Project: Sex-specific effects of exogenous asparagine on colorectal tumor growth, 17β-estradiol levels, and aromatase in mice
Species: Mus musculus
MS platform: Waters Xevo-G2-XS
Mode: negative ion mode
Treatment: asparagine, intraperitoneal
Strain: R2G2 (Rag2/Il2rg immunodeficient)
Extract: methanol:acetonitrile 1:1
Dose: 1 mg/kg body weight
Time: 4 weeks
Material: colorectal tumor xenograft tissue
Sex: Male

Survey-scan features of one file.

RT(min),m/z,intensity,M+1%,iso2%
2.78,873.665,1.6e3,-,-
2.78,961.673,1.5e3,-,-
2.78,766.000,1.5e3,-,-
2.78,1032.344,1.4e3,46,87
2.78,876.662,1.4e3,-,-
2.78,980.342,1.3e3,-,-
2.78,971.508,1.2e3,-,-
2.78,963.008,1.2e3,-,-
2.78,1001.008,1.1e3,-,-
2.78,1035.674,1.1e3,-,-
2.78,834.669,1.1e3,-,-
2.78,823.643,1.1e3,-,-
2.78,873.004,1.1e3,-,-
2.78,875.007,1.0e3,-,-
2.78,625.322,8.8e2,-,-
2.78,1055.011,8.7e2,-,-
2.78,317.225,8.1e2,-,-
2.78,1066.757,7.9e2,-,-
2.78,733.330,7.8e2,-,-
2.78,801.673,7.6e2,169,-
2.78,1103.686,7.5e2,-,-
2.78,1144.765,7.4e2,-,-
2.79,838.002,4.4e3,47,-
2.79,980.011,4.0e3,-,-
2.79,946.006,3.8e3,-,-
2.79,874.670,3.4e3,-,-
2.79,1016.010,2.0e3,-,-
2.79,870.676,1.9e3,-,-
2.79,731.997,1.8e3,-,-
2.79,925.672,1.8e3,-,-
2.79,193.976,1.8e3,-,-
2.79,1106.014,1.6e3,92,-
2.79,908.676,1.5e3,-,-
2.79,910.006,1.5e3,-,-
2.79,1033.681,1.4e3,-,-
2.79,836.504,1.3e3,-,-
2.79,675.665,1.3e3,-,-
2.79,1192.682,1.2e3,-,-
2.79,657.330,1.2e3,-,-
2.79,409.985,1.2e3,-,-
2.79,1184.020,1.2e3,-,-
2.79,1103.522,1.2e3,-,-
2.79,875.661,1.1e3,-,-
2.79,732.664,1.0e3,-,-
2.79,1018.671,9.8e2,-,-
2.79,679.658,9.0e2,-,-
2.79,1116.772,8.8e2,-,-
2.79,1145.767,8.8e2,-,-
2.79,904.754,8.7e2,-,-
2.79,661.991,8.4e2,-,-
2.79,587.993,8.3e2,-,-
2.79,586.658,7.8e2,-,-
2.79,552.657,7.4e2,-,-
2.79,1050.015,3.1e3,-,-
2.79,850.656,2.5e3,-,-
2.79,943.012,2.4e3,83,-
2.79,1016.017,1.9e3,-,-
2.79,692.668,1.8e3,-,-
2.79,783.003,1.8e3,73,-
2.79,730.666,1.6e3,84,-
2.79,909.340,1.5e3,-,-
2.79,642.327,1.5e3,-,-
2.79,802.673,1.3e3,-,-
2.79,840.667,1.3e3,-,-
2.79,1035.012,1.2e3,-,-
2.79,1049.018,1.1e3,-,-
2.79,517.321,1.0e3,-,-
2.79,1187.763,9.5e2,-,-
2.79,747.663,9.4e2,-,-
2.79,1026.513,9.3e2,-,-
2.79,841.332,8.9e2,-,-
2.79,1079.763,8.8e2,-,-
2.79,978.343,8.6e2,-,-
2.79,515.323,8.5e2,-,-
2.79,841.997,8.4e2,-,-
2.79,917.503,7.8e2,-,-
2.79,1104.347,7.8e2,-,-
2.79,407.987,7.4e2,-,-
2.79,781.670,7.4e2,-,-
2.80,458.303,5.9e3,27,-
2.80,874.005,3.5e3,-,-
2.80,202.106,3.5e3,-,-
2.80,836.007,3.1e3,75,-
2.80,1050.681,2.3e3,-,-
2.80,697.328,2.2e3,-,-
2.80,1015.345,2.1e3,-,-
2.80,641.662,2.0e3,-,-
2.80,1078.014,1.7e3,-,-
2.80,1051.513,1.6e3,-,-
2.80,837.507,1.4e3,-,-
2.80,606.324,1.3e3,-,-
2.80,678.995,1.3e3,-,-
2.80,1053.511,1.3e3,-,-
2.80,891.006,1.2e3,-,-
2.80,1063.768,1.2e3,99,-
2.80,692.002,1.1e3,-,-
2.80,961.013,1.1e3,-,-
2.80,1118.267,1.1e3,93,-
2.80,1052.340,1.0e3,181,-
2.80,1076.019,1.0e3,-,-
2.80,764.669,9.8e2,-,-
2.80,1119.262,9.4e2,-,-
2.80,835.008,9.4e2,-,-
2.80,445.988,8.9e2,-,-
2.80,1131.017,8.6e2,112,-
2.80,983.006,8.1e2,-,-
2.80,279.232,5.6e3,24,-
2.80,494.276,3.3e3,-,-
2.80,944.674,2.4e3,132,-
2.80,944.510,2.3e3,133,-
2.80,659.995,2.1e3,-,-
2.80,876.001,1.9e3,-,-
2.80,795.635,1.9e3,65,-
2.80,1105.516,1.7e3,-,-
2.80,657.995,1.7e3,-,-
2.80,1103.018,1.5e3,102,-
2.80,925.011,1.5e3,-,-
2.80,840.660,1.3e3,-,-
2.80,515.990,1.3e3,-,-
2.80,621.997,1.2e3,-,-
2.80,979.014,1.2e3,-,-
2.80,972.008,1.1e3,-,-
2.80,1090.767,1.1e3,95,-
2.80,480.652,1.0e3,-,-
2.80,517.982,1.0e3,-,-
2.80,495.285,1.0e3,-,-
2.80,947.504,9.9e2,154,-
2.80,1106.347,9.6e2,-,-
2.80,969.513,9.4e2,-,-
2.80,800.006,9.2e2,-,-
2.80,748.998,8.7e2,-,-
2.80,1062.771,8.6e2,-,-
2.80,696.325,8.5e2,-,-
2.80,984.764,8.0e2,84,-
2.81,845.629,4.7e3,55,-
2.81,694.664,3.7e3,-,-
2.81,1052.014,3.5e3,-,-
2.81,837.337,3.4e3,-,-
2.81,872.006,3.1e3,-,-
2.81,838.669,2.7e3,-,-
2.81,946.675,1.6e3,120,-
2.81,697.993,1.6e3,-,-
2.81,997.007,1.4e3,-,-
2.81,1025.013,1.3e3,71,-
2.81,1009.763,1.3e3,96,-
2.81,197.970,1.2e3,-,-
2.81,765.336,1.1e3,-,-
2.81,1117.268,1.0e3,109,-
2.81,1031.683,9.8e2,-,-
2.81,874.340,9.4e2,-,-
2.81,408.985,8.4e2,-,-
2.81,803.998,8.2e2,-,-
2.81,872.675,3.8e3,30,-
2.81,730.002,2.1e3,-,-
2.81,819.611,1.6e3,-,-
2.81,1049.353,1.5e3,-,-
2.81,838.501,1.4e3,-,-
2.81,783.667,1.4e3,-,-
2.81,1052.511,1.4e3,124,-
2.81,1080.014,1.3e3,-,-
2.81,492.263,1.3e3,-,-
2.81,1195.359,1.2e3,-,-
2.81,1050.519,1.2e3,-,-
2.81,1185.020,1.2e3,119,-
2.81,803.334,1.2e3,-,-
2.81,605.661,1.2e3,-,-
2.81,823.630,1.1e3,-,-
2.81,481.990,1.1e3,-,-
2.81,1186.018,1.1e3,-,-
2.81,728.667,1.1e3,71,-
2.81,1091.766,1.0e3,107,-
2.81,1056.001,9.6e2,-,-
2.81,587.323,9.5e2,-,-
2.81,748.334,9.3e2,-,-
2.81,851.258,9.0e2,-,-
2.81,943.755,9.0e2,93,-
2.81,746.998,8.6e2,-,-
2.81,998.511,8.5e2,-,-
2.81,444.656,8.1e2,-,-
2.81,785.993,7.8e2,-,-
2.82,696.661,2.9e3,-,-
2.82,390.313,2.9e3,-,-
2.82,195.975,2.3e3,-,-
2.82,945.342,2.2e3,-,-
2.82,140.974,1.9e3,-,-
2.82,1078.515,1.9e3,85,-
2.82,474.272,1.8e3,-,-
2.82,1053.346,1.8e3,-,-
2.82,690.560,1.7e3,-,-
2.82,499.654,1.4e3,-,-
2.82,1184.523,1.4e3,85,-
2.82,623.327,1.4e3,-,-
2.82,392.312,1.3e3,-,-
2.82,639.664,1.2e3,-,-
2.82,875.673,1.1e3,-,-
2.82,694.333,9.7e2,-,-
2.82,625.990,9.6e2,-,-
2.82,1032.355,9.6e2,-,-
2.82,1104.766,9.5e2,-,-
2.82,970.015,9.5e2,127,-
